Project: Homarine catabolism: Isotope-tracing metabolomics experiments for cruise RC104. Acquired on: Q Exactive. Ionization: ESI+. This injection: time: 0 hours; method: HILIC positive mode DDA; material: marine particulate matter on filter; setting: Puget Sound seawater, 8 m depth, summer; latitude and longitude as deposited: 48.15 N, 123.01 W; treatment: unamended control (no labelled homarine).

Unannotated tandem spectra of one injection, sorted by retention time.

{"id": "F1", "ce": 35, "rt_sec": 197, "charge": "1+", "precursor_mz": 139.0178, "mzs": [56.9656, 111.0559, 121.0399], "intensities": [29, 9, 100]}

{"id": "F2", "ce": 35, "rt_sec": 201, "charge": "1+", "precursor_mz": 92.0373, "mzs": [52.0190, 53.9048, 65.0267, 72.9304, 75.9178, 80.8751, 92.0373], "intensities": [100, 7, 17, 7, 7, 6, 17]}

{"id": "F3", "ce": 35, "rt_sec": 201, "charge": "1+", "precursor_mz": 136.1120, "mzs": [121.0888, 136.1121], "intensities": [2, 100]}

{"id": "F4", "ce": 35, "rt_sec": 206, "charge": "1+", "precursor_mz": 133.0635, "mzs": [53.1320, 55.2639, 57.0622, 72.5366, 75.5919, 82.6623, 90.2758, 95.8332, 97.1478], "intensities": [73, 88, 100, 93, 79, 75, 86, 81, 89]}

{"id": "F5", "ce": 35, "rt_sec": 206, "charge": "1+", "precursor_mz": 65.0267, "mzs": [55.3663, 56.9257, 65.0267], "intensities": [50, 50, 100]}

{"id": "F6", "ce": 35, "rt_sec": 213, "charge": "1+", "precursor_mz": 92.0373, "mzs": [52.0190, 65.0266, 72.9309, 92.0374], "intensities": [100, 23, 7, 17]}

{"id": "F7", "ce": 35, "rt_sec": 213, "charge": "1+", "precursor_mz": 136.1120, "mzs": [121.0888, 136.1120], "intensities": [2, 100]}

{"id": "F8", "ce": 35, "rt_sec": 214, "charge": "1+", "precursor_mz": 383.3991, "mzs": [50.9945, 56.9582, 62.9224, 128.9538, 193.1337, 277.1507, 313.1754, 364.8651], "intensities": [11, 10, 12, 17, 100, 11, 31, 14]}

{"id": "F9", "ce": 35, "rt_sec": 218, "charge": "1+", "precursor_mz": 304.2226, "mzs": [57.0513, 86.0603, 111.1173, 113.0599, 114.0917, 122.0809, 127.1464, 256.2637], "intensities": [26, 30, 50, 97, 64, 32, 27, 100]}

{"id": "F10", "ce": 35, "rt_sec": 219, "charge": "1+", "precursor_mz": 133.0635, "mzs": [72.0816, 105.0704, 127.0843], "intensities": [100, 86, 76]}

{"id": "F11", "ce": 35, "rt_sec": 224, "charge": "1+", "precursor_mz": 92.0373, "mzs": [52.0190, 65.0266, 73.0240, 73.0727, 80.0667, 92.0373], "intensities": [100, 24, 7, 9, 7, 18]}

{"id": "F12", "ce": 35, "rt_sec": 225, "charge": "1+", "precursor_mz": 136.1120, "mzs": [121.0888, 136.1121], "intensities": [2, 100]}

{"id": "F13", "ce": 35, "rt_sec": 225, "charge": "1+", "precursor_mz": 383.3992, "mzs": [78.9670, 104.1205, 110.1145, 127.1497, 128.9536, 145.0858, 170.2081, 171.2004, 193.1334, 313.1757], "intensities": [22, 17, 17, 16, 26, 23, 17, 18, 100, 34]}

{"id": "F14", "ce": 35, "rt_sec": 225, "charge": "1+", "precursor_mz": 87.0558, "mzs": [53.0394, 58.0659, 59.0611, 70.0658, 87.0558], "intensities": [2, 2, 2, 49, 100]}

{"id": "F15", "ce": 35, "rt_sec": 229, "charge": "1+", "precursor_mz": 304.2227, "mzs": [100.0762, 111.1171, 113.0601, 114.0916, 122.0813, 146.1865, 256.2634, 259.1662, 271.9942, 272.1660], "intensities": [37, 67, 100, 68, 38, 38, 46, 44, 44, 39]}

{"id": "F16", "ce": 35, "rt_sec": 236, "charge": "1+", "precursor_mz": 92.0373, "mzs": [52.0190, 65.0267, 66.0220, 70.0791, 70.9691, 73.0920, 92.0375], "intensities": [100, 9, 9, 5, 6, 6, 9]}

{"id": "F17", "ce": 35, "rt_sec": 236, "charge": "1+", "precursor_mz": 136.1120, "mzs": [121.0888, 136.1121], "intensities": [2, 100]}

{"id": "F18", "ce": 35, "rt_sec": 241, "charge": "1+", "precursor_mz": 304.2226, "mzs": [69.0707, 74.0607, 87.0906, 100.0762, 113.0600, 114.0916, 117.0552, 219.0632, 219.0764, 256.2635], "intensities": [34, 39, 30, 36, 100, 83, 34, 58, 88, 89]}

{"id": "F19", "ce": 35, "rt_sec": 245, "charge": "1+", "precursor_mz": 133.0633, "mzs": [53.5958, 55.7283, 56.7646, 58.5784, 67.9880, 74.1902, 75.7583, 79.1216, 95.6948, 123.6452], "intensities": [98, 83, 82, 87, 94, 96, 86, 84, 86, 100]}

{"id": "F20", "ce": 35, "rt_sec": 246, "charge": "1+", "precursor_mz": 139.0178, "mzs": [56.9656, 93.0453, 111.0557, 121.0399], "intensities": [5, 4, 4, 100]}

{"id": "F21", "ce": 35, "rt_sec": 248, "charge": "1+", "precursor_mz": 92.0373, "mzs": [52.0190, 65.0267, 66.0219, 92.0377], "intensities": [100, 18, 9, 7]}

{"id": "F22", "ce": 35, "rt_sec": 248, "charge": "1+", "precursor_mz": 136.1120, "mzs": [121.0889, 136.1120], "intensities": [2, 100]}

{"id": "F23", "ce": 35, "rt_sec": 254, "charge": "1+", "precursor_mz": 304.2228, "mzs": [88.0763, 91.0548, 91.0874, 100.0760, 111.1172, 113.0599, 114.0914, 172.1785, 256.2632, 264.9092], "intensities": [58, 49, 43, 50, 100, 78, 65, 46, 84, 50]}

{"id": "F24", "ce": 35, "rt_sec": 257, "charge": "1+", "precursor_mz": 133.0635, "mzs": [96.0593, 104.0548, 105.0704, 112.0859], "intensities": [75, 73, 100, 73]}

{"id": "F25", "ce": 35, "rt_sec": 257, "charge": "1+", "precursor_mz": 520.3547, "mzs": [90.0072, 251.0460, 307.1093, 363.1732, 383.8285, 402.3162, 419.2341, 496.5690, 505.6937, 520.3514], "intensities": [41, 100, 77, 99, 41, 47, 43, 49, 45, 54]}

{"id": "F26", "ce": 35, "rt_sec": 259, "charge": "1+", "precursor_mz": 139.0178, "mzs": [51.8958, 51.9962, 56.9655, 118.1222, 121.0399], "intensities": [3, 4, 7, 4, 100]}

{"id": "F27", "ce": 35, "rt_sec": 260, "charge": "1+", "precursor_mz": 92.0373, "mzs": [52.0190, 65.0267, 88.8793, 92.0375], "intensities": [100, 18, 8, 14]}

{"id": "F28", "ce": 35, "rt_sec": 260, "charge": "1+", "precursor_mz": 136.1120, "mzs": [121.0888, 136.1121], "intensities": [2, 100]}

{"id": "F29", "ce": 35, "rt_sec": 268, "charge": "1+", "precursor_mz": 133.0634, "mzs": [54.6288, 55.3713, 57.8716, 61.1635, 63.3307, 72.7765, 80.2989, 98.4961, 131.1499], "intensities": [63, 70, 71, 72, 62, 100, 71, 69, 79]}

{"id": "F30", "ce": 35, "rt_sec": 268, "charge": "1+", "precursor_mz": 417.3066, "mzs": [68.9585, 114.0917, 121.9752, 124.9986, 195.9026, 227.1751, 266.2415, 271.0067, 332.8354, 372.2496], "intensities": [30, 100, 32, 32, 32, 51, 34, 32, 33, 82]}

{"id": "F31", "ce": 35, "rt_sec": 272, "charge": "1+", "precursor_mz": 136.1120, "mzs": [121.0888, 136.1120], "intensities": [3, 100]}

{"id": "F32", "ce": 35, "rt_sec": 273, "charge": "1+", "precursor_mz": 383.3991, "mzs": [128.9534, 165.1389, 193.1333, 203.8475, 210.1857, 260.7381, 313.1755, 357.8777, 365.2064, 365.8683], "intensities": [18, 18, 100, 16, 17, 15, 40, 16, 24, 25]}

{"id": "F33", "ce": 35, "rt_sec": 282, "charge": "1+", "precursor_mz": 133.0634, "mzs": [66.9396, 67.0689, 72.0813, 76.9043, 87.1020, 105.0701, 105.9745, 113.9725, 116.1405], "intensities": [73, 74, 70, 85, 82, 100, 75, 68, 72]}

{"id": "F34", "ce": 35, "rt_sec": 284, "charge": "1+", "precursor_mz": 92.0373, "mzs": [52.0190, 62.0930, 65.0267, 92.0375], "intensities": [100, 7, 17, 10]}

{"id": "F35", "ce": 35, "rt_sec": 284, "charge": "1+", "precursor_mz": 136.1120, "mzs": [121.0888, 136.1121], "intensities": [2, 100]}

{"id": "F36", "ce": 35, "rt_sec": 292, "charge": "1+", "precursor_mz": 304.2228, "mzs": [57.0706, 69.0705, 95.8846, 113.0599, 114.0914, 122.0814, 256.2623, 259.1648, 264.0349], "intensities": [32, 34, 26, 100, 94, 32, 40, 37, 26]}

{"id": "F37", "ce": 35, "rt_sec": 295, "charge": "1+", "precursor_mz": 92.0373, "mzs": [52.0190, 52.6342, 61.2515, 65.0266, 67.7114, 69.4303, 70.1202, 73.1673, 75.4909, 92.0373], "intensities": [100, 6, 7, 24, 6, 7, 9, 7, 7, 11]}

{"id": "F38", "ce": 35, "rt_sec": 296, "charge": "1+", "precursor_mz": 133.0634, "mzs": [50.0349, 63.0884, 75.9518, 88.0222], "intensities": [63, 50, 60, 100]}

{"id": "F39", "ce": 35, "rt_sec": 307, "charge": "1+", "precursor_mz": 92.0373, "mzs": [52.0190, 64.5894, 65.0267, 70.1879, 73.1579, 73.2227, 73.2258, 73.2430, 76.4434, 92.0374], "intensities": [100, 8, 18, 7, 6, 6, 7, 6, 8, 17]}

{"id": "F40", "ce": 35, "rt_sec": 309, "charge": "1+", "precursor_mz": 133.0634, "mzs": [50.9421, 82.8944, 88.0221, 88.0885, 103.8652, 105.0704, 112.9678, 118.1280, 128.9074, 133.0640], "intensities": [62, 67, 68, 66, 63, 76, 61, 76, 62, 100]}

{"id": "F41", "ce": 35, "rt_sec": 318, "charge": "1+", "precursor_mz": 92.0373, "mzs": [52.0190, 63.0266, 65.0267, 92.0373], "intensities": [100, 7, 19, 21]}

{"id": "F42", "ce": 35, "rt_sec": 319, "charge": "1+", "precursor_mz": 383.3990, "mzs": [79.0570, 126.1691, 128.9540, 145.0857, 163.7985, 193.1336, 220.9629, 248.1812, 258.9138, 313.1750], "intensities": [15, 17, 28, 19, 15, 100, 39, 15, 21, 33]}

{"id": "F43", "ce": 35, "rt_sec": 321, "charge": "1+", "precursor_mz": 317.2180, "mzs": [50.0504, 59.0611, 61.9842, 62.9824, 66.9579, 78.8886, 80.1164, 125.8790, 128.9533, 259.1644], "intensities": [4, 100, 4, 5, 4, 3, 4, 4, 8, 5]}

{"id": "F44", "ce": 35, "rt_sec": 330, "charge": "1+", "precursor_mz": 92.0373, "mzs": [52.0190, 58.9931, 65.0267, 73.0121, 73.0190, 73.1027, 88.9140, 92.0374], "intensities": [100, 7, 19, 9, 9, 8, 7, 19]}

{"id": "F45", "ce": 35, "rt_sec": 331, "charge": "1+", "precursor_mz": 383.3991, "mzs": [58.9255, 78.9985, 128.9536, 165.1379, 193.1338, 220.9667, 221.8744, 295.9636, 313.1769, 371.9596], "intensities": [13, 13, 29, 16, 100, 36, 13, 12, 30, 15]}

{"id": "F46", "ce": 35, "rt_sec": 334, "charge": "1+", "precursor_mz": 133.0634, "mzs": [51.8295, 52.0519, 53.2791, 56.3391, 59.5010, 66.7500, 72.2153, 109.1970], "intensities": [82, 71, 89, 78, 74, 100, 77, 74]}

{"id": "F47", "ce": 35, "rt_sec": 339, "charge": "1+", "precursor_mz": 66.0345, "mzs": [59.2999, 61.6491, 63.6782, 66.0345], "intensities": [2, 2, 2, 100]}

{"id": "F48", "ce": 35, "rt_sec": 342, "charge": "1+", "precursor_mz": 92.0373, "mzs": [52.0190, 57.3453, 59.4776, 61.4474, 64.6696, 65.0268, 67.1452, 75.4746, 92.0373], "intensities": [100, 5, 5, 5, 5, 20, 6, 6, 13]}

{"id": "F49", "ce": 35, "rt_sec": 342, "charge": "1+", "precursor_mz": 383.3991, "mzs": [64.0223, 128.9536, 158.9726, 171.0253, 193.1333, 218.7458, 218.7586, 313.1760, 365.2072, 365.8637], "intensities": [14, 31, 13, 12, 100, 38, 26, 22, 12, 14]}

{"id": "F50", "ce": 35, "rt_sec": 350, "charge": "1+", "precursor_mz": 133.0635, "mzs": [54.0476, 88.0220, 92.9258], "intensities": [60, 100, 76]}

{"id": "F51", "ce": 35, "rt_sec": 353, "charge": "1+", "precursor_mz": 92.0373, "mzs": [52.0190, 65.0267, 66.0220, 92.0372], "intensities": [100, 14, 8, 17]}

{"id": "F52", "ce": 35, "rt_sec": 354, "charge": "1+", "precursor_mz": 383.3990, "mzs": [79.0898, 79.0968, 128.9534, 193.1334, 219.8349, 301.9962, 313.1747, 314.0933, 349.3105, 379.6639], "intensities": [18, 17, 37, 100, 55, 20, 39, 17, 17, 19]}

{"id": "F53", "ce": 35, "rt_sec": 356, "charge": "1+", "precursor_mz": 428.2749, "mzs": [66.0085, 97.1021, 99.0557, 119.8913, 158.9267, 185.8152, 193.1338, 211.1084, 325.3287, 327.1071], "intensities": [31, 34, 100, 32, 33, 33, 34, 59, 50, 31]}

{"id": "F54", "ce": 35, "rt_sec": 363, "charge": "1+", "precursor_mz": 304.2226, "mzs": [88.0762, 111.1172, 113.0599, 114.0916, 122.0813, 148.0750, 226.8950, 228.9125, 256.2635, 259.1662], "intensities": [35, 67, 100, 47, 45, 36, 42, 35, 69, 43]}

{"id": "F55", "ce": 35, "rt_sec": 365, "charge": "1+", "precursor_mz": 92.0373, "mzs": [52.0190, 65.0268, 66.0219, 92.0376], "intensities": [100, 18, 11, 19]}

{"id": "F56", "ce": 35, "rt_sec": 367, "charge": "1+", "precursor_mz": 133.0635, "mzs": [79.1008, 88.0220], "intensities": [75, 100]}

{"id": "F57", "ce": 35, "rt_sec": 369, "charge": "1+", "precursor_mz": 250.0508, "mzs": [128.9538, 153.9706, 160.9668, 188.1910, 204.0823, 210.0515, 250.0508], "intensities": [9, 10, 51, 8, 10, 9, 100]}

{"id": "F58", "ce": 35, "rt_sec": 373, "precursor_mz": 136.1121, "mzs": [121.0889, 136.1122], "intensities": [2, 100]}

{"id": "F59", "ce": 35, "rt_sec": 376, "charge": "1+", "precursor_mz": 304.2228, "mzs": [69.0705, 71.0861, 91.0546, 111.1172, 113.0600, 114.0917, 120.8427, 140.9317, 256.2637, 259.1672], "intensities": [65, 34, 43, 49, 71, 66, 34, 35, 100, 35]}

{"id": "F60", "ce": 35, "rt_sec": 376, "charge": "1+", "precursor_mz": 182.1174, "mzs": [65.9403, 83.0861, 100.1127, 103.0393, 117.9815, 135.9919, 143.0907, 154.0105, 162.0342, 182.1177], "intensities": [6, 9, 7, 6, 13, 17, 6, 8, 6, 100]}

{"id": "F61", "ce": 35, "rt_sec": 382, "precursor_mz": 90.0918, "mzs": [70.0659, 72.0815, 90.0919], "intensities": [5, 100, 72]}

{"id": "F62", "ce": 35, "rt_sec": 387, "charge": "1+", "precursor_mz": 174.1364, "mzs": [125.0473, 127.1249, 128.1312, 174.1366], "intensities": [3, 19, 100, 9]}

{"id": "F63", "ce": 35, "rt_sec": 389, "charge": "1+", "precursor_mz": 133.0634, "mzs": [56.7361, 58.4805, 61.1412, 63.3499, 69.6227, 71.5475, 73.8222, 96.9881, 111.3979, 123.6433], "intensities": [90, 87, 97, 84, 89, 84, 95, 90, 86, 100]}

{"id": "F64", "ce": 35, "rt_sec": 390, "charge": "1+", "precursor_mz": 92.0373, "mzs": [52.0190, 65.0267, 77.9741, 92.0373], "intensities": [100, 23, 7, 16]}

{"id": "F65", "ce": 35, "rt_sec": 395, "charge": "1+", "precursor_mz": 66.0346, "mzs": [56.4892, 61.3764, 66.0346], "intensities": [2, 2, 100]}

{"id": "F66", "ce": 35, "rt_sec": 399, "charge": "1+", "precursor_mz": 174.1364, "mzs": [113.0870, 127.1249, 128.1311, 137.0868, 174.1366], "intensities": [2, 15, 100, 3, 9]}

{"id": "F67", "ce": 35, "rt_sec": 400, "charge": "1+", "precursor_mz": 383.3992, "mzs": [67.0491, 128.9536, 193.1338, 218.0502, 271.9155, 294.7996, 313.1757, 365.2067, 365.8665, 379.7791], "intensities": [16, 31, 100, 72, 17, 16, 40, 18, 19, 16]}

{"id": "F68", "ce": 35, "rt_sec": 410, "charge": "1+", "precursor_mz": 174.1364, "mzs": [58.0659, 127.1248, 128.1311, 137.0867, 174.1366], "intensities": [4, 17, 100, 3, 9]}

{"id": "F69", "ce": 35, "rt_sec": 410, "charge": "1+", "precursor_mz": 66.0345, "mzs": [58.9476, 60.1184, 63.3645, 66.0346], "intensities": [2, 2, 2, 100]}

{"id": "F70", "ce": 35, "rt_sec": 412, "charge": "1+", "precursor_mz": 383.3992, "mzs": [128.9538, 145.0854, 165.1384, 174.0349, 193.1337, 218.8240, 218.8366, 313.1762, 354.2555, 379.6558], "intensities": [42, 35, 46, 29, 100, 71, 63, 36, 29, 29]}

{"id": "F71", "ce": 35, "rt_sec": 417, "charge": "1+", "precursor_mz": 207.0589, "mzs": [64.9534, 70.0590, 120.9724, 121.9730, 128.9530, 184.0430, 198.9705, 207.0595], "intensities": [12, 12, 14, 20, 11, 100, 13, 16]}

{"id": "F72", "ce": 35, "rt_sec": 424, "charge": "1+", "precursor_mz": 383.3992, "mzs": [128.9535, 158.9929, 193.1336, 219.8285, 274.7633, 313.1758, 365.2067], "intensities": [41, 15, 100, 51, 17, 37, 19]}

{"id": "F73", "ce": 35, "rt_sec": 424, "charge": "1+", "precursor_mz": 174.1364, "mzs": [58.0660, 84.9272, 90.1087, 127.1250, 128.1312, 174.1365], "intensities": [3, 3, 3, 16, 100, 8]}

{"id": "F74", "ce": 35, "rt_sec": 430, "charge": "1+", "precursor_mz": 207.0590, "mzs": [66.9106, 98.8842, 109.0654, 121.9734, 128.9538, 143.0302, 166.0328, 184.0431, 198.9708, 207.0586], "intensities": [8, 8, 8, 9, 9, 19, 12, 100, 15, 16]}

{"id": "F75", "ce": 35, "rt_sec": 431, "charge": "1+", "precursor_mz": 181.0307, "mzs": [62.9824, 95.0495, 107.0859, 125.0713, 134.9990, 153.0095, 158.0150, 166.0739, 176.0254, 181.0312], "intensities": [9, 5, 4, 17, 71, 100, 36, 7, 49, 7]}

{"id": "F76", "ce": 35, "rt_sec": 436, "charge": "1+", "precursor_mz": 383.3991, "mzs": [79.0319, 115.8644, 128.9535, 176.1251, 193.1337, 203.8240, 217.8416, 224.0164, 240.2605, 313.1750], "intensities": [23, 21, 31, 19, 100, 19, 99, 20, 19, 39]}

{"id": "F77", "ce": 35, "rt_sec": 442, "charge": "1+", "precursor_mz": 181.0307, "mzs": [95.0495, 116.9884, 125.0710, 134.9990, 138.0916, 140.9908, 153.0095, 158.0150, 176.0256, 181.0316], "intensities": [4, 4, 9, 82, 4, 5, 100, 31, 59, 6]}

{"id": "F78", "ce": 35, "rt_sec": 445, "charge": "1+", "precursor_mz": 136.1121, "mzs": [121.0888, 136.1121], "intensities": [2, 100]}

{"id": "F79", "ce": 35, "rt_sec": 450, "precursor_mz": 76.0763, "mzs": [58.0659, 59.0737, 76.0763], "intensities": [96, 100, 69]}

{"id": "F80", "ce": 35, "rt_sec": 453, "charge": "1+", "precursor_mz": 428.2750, "mzs": [73.0677, 85.9343, 126.0823, 227.0842, 296.9299, 301.9773, 325.3297], "intensities": [38, 39, 41, 40, 45, 44, 100]}

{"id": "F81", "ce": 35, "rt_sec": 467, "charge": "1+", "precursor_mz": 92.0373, "mzs": [52.0190, 52.1653, 55.3651, 62.2791, 65.0267, 67.1283, 71.4994, 87.2911, 88.2331, 92.0375], "intensities": [100, 8, 8, 7, 12, 6, 8, 7, 7, 14]}

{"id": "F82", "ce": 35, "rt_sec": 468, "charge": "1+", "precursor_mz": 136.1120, "mzs": [121.0888, 136.1121], "intensities": [2, 100]}

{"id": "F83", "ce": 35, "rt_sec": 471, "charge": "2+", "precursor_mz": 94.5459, "mzs": [71.0298, 71.5300, 72.0286, 80.0350, 80.5353, 81.0338, 82.5377, 83.0380, 83.5365, 100.0248], "intensities": [100, 26, 23, 25, 7, 6, 28, 6, 7, 4]}

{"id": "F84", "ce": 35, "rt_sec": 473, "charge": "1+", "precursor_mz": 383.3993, "mzs": [52.9416, 63.9710, 76.0530, 137.1160, 193.1334, 218.0854, 237.2188, 293.2700, 345.1243, 365.2067], "intensities": [20, 22, 20, 22, 74, 100, 20, 21, 22, 26]}

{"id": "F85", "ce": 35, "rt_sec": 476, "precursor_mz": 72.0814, "mzs": [55.0550, 56.0502, 57.0581, 72.0814], "intensities": [20, 1, 8, 100]}

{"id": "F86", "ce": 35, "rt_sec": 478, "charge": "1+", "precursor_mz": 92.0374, "mzs": [52.0190, 55.0034, 57.0795, 59.9285, 65.0267, 66.0218, 73.9618, 87.1096, 92.0374], "intensities": [100, 7, 7, 7, 23, 11, 7, 7, 21]}

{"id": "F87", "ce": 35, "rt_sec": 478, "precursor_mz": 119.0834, "mzs": [58.0659, 59.0693, 59.0737, 60.0771], "intensities": [50, 72, 67, 100]}

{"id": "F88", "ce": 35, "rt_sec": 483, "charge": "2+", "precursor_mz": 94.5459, "mzs": [62.0245, 71.0298, 71.5299, 72.0285, 80.0350, 80.5352, 81.0336, 82.5377, 83.0380, 83.5365], "intensities": [4, 100, 26, 26, 27, 6, 7, 25, 7, 8]}

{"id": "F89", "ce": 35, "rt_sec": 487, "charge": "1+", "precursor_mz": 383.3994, "mzs": [85.0545, 101.8783, 140.0755, 193.1338, 301.0224, 313.1768, 344.0681], "intensities": [25, 27, 26, 100, 28, 37, 32]}

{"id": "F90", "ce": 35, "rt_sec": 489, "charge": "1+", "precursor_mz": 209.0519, "mzs": [67.9005, 101.0254, 101.0634, 145.0095, 153.1102, 163.0200, 168.0259, 178.8017, 186.0616, 186.0789], "intensities": [16, 20, 18, 100, 20, 79, 37, 20, 22, 30]}

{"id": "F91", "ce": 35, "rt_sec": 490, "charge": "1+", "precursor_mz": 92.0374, "mzs": [51.5173, 52.0190, 54.1336, 57.0951, 65.0267, 66.7949, 72.6502, 78.1286, 90.4130, 92.0374], "intensities": [8, 100, 7, 8, 25, 8, 7, 7, 8, 9]}

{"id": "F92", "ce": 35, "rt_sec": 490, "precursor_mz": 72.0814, "mzs": [55.0550, 56.0502, 57.0581, 72.0815], "intensities": [17, 1, 7, 100]}

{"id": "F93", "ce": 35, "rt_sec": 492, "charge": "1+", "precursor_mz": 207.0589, "mzs": [91.0553, 100.0248, 121.9735, 126.8653, 143.0304, 166.0331, 171.1034, 184.0433, 198.9707, 207.0594], "intensities": [9, 10, 10, 9, 35, 12, 9, 100, 18, 21]}

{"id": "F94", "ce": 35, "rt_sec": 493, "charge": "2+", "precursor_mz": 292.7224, "mzs": [92.4479, 96.0814, 114.0916, 128.9536, 204.5047, 209.1649, 209.7427, 340.2619, 352.7410, 453.3427], "intensities": [5, 7, 100, 40, 6, 10, 5, 6, 6, 25]}

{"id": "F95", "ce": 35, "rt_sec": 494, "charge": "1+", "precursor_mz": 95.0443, "mzs": [54.0345, 63.0233, 67.0549, 68.0502, 71.0297, 72.0286, 80.0349, 81.0338, 83.0380, 84.0380], "intensities": [7, 3, 4, 5, 10, 100, 6, 26, 5, 5]}

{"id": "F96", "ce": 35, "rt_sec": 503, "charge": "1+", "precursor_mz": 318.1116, "mzs": [248.0439, 254.0329, 270.0645, 272.0437, 272.0797, 288.0744, 290.0905, 295.0959, 313.1066, 318.1135], "intensities": [45, 25, 18, 15, 17, 16, 68, 57, 100, 19]}

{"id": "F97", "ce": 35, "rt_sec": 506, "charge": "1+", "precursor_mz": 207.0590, "mzs": [63.0528, 100.0246, 103.0709, 120.9725, 143.0301, 150.8099, 184.0021, 184.0431, 198.9707, 207.0588], "intensities": [7, 9, 7, 9, 26, 7, 8, 100, 26, 11]}

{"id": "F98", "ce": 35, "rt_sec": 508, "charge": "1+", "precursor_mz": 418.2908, "mzs": [110.9403, 114.0916, 226.9071, 228.1594, 248.2209, 265.8954, 295.8143, 355.2235, 360.6646, 373.2328], "intensities": [7, 100, 10, 86, 7, 7, 8, 25, 7, 66]}

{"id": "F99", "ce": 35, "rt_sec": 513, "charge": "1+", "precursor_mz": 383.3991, "mzs": [56.8946, 193.1336, 271.9919, 272.0075, 301.9973, 310.0641, 313.1753, 317.3679, 340.4157, 345.8630], "intensities": [22, 100, 26, 37, 44, 24, 40, 26, 25, 24]}

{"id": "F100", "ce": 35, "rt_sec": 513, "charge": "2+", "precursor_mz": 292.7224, "mzs": [96.0813, 114.0916, 128.9537, 209.1647, 215.4502, 292.7220, 322.2484, 340.2593, 453.3430, 454.3463], "intensities": [8, 100, 9, 9, 19, 8, 6, 7, 23, 5]}

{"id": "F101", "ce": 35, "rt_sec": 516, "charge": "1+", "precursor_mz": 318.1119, "mzs": [216.0571, 248.0438, 254.0334, 270.0649, 272.0437, 288.0744, 290.0905, 295.0959, 313.1064, 318.1124], "intensities": [26, 44, 32, 20, 16, 19, 79, 67, 100, 19]}

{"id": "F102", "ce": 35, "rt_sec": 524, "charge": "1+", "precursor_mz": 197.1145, "mzs": [57.0707, 59.0612, 124.0396, 132.9660, 150.9765, 152.0569, 168.9871, 173.9922, 180.1023, 192.0031], "intensities": [6, 10, 12, 48, 100, 5, 27, 27, 9, 8]}

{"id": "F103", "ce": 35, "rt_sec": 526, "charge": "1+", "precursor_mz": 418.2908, "mzs": [53.0203, 114.0917, 144.1903, 226.9410, 228.1593, 335.9722, 337.9699, 355.2231, 373.2325], "intensities": [13, 100, 16, 18, 88, 20, 15, 25, 67]}

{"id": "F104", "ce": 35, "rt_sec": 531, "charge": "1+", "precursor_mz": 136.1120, "mzs": [121.0888, 136.1121], "intensities": [2, 100]}

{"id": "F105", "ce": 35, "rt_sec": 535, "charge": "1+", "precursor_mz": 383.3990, "mzs": [98.1079, 114.8469, 132.8950, 143.8695, 193.1336, 215.9730, 215.9853, 278.9185, 313.1757, 338.0483], "intensities": [14, 13, 13, 12, 55, 30, 100, 14, 18, 15]}

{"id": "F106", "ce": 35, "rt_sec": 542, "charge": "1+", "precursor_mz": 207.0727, "mzs": [50.9105, 62.8930, 100.0247, 118.0351, 143.0302, 157.9445, 161.0411, 175.8308, 183.9644, 184.0434], "intensities": [19, 19, 43, 23, 100, 22, 28, 19, 42, 38]}

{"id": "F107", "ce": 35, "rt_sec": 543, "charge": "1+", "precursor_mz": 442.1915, "mzs": [53.0552, 59.0102, 89.0603, 195.1235, 257.0657, 267.7818, 301.0904, 350.3430, 359.8158, 386.8697], "intensities": [27, 28, 48, 64, 100, 30, 37, 29, 31, 34]}

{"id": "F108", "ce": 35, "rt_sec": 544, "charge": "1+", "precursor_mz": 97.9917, "mzs": [56.9656, 74.9761], "intensities": [100, 4]}

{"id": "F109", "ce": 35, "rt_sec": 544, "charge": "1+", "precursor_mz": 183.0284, "mzs": [86.0355, 110.0716, 118.9861, 136.9963, 154.0101, 155.0067, 160.0122, 166.1338, 178.0227, 183.0282], "intensities": [6, 23, 4, 75, 7, 100, 34, 14, 51, 6]}

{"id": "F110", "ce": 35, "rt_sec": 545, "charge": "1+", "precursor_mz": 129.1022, "mzs": [112.0998, 129.1023], "intensities": [56, 100]}

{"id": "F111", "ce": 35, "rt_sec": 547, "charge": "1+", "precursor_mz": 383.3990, "mzs": [72.9801, 93.0788, 100.0057, 193.1336, 198.8942, 313.1766], "intensities": [24, 27, 27, 100, 27, 36]}

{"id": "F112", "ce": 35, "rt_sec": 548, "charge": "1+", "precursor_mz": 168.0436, "mzs": [58.0659, 59.0737, 102.0223, 120.0326, 122.0117, 140.0224, 145.0094, 145.0277, 163.0202, 163.0381], "intensities": [14, 14, 79, 67, 34, 14, 20, 100, 20, 38]}

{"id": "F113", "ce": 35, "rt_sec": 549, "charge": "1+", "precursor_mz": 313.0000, "mzs": [56.0503, 91.0548, 126.8955, 149.0236, 158.0153, 193.1339, 219.8442, 219.8553, 221.1301, 295.1644], "intensities": [19, 100, 18, 50, 15, 31, 27, 26, 15, 15]}

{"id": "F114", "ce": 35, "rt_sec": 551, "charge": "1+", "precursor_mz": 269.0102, "mzs": [58.8899, 61.9023, 66.9101, 134.9988, 140.9114, 158.0150, 176.0254, 199.0415, 265.0275], "intensities": [29, 30, 46, 63, 29, 87, 100, 57, 41]}

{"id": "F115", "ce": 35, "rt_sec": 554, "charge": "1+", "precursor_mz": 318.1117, "mzs": [230.0332, 248.0436, 254.0327, 270.0639, 272.0435, 288.0750, 290.0905, 295.0959, 313.1064, 318.1119], "intensities": [16, 47, 22, 19, 17, 17, 90, 73, 100, 20]}

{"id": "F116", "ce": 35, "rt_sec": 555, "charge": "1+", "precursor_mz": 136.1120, "mzs": [121.0887, 136.1121], "intensities": [2, 100]}

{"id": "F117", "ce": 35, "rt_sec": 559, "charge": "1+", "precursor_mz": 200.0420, "mzs": [56.9181, 57.0708, 83.0105, 88.0759, 135.9998, 154.0106, 154.0866, 159.0160, 177.0264, 194.9872], "intensities": [50, 63, 51, 56, 100, 64, 57, 88, 90, 81]}

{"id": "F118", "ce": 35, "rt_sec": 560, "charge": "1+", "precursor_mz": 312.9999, "mzs": [57.9536, 77.1080, 91.0548, 126.8954, 149.0232, 158.0146, 176.0255, 193.1336, 204.0912, 221.1274], "intensities": [11, 10, 100, 20, 31, 11, 24, 30, 12, 16]}
